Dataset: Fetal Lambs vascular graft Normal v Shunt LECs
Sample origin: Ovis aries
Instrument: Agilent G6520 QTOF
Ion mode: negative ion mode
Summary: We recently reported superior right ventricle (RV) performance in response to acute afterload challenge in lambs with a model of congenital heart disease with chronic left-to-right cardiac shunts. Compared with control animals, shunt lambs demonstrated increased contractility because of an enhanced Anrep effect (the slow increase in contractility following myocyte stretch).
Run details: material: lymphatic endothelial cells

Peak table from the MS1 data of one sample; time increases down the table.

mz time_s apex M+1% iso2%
554.741 1005 1.7e3 - -
652.708 1005 1.6e3 - -
216.874 1005 1.6e3 - -
276.867 1006 3.8e3 - -
370.814 1006 1.9e3 - -
312.836 1006 1.4e3 - -
532.756 1007 2.7e3 - -
434.783 1007 2.1e3 - -
218.923 1007 1.4e3 - -
258.861 1008 3.5e3 - -
354.838 1008 2.7e3 - -
396.827 1008 2.7e3 - -
318.871 1008 2.5e3 - -
418.806 1008 1.8e3 - -
200.953 1008 1.6e3 - -
414.803 1009 2.2e3 - -
516.779 1009 1.8e3 - -
478.821 1009 1.3e3 - -
412.810 1010 3.5e3 - -
356.835 1010 3.1e3 - -
728.692 1010 1.8e3 - -
494.798 1011 3.0e3 - -
624.719 1011 2.9e3 - -
474.806 1011 1.5e3 - -
476.798 1011 1.4e3 - -
552.723 1012 1.3e3 - -
510.772 1013 3.7e3 - -
256.881 1013 2.6e3 - -
358.863 1013 1.8e3 - -
199.170 1013 1.3e3 - -
252.903 1014 2.6e3 - -
298.857 1014 2.0e3 - -
194.878 1014 1.5e3 - -
214.934 1015 2.5e3 - -
610.727 1015 1.5e3 - -
632.718 1015 1.3e3 - -
178.973 1016 4.6e3 - -
592.765 1016 4.0e3 - -
274.837 1016 2.7e3 - -
614.751 1016 1.9e3 - -
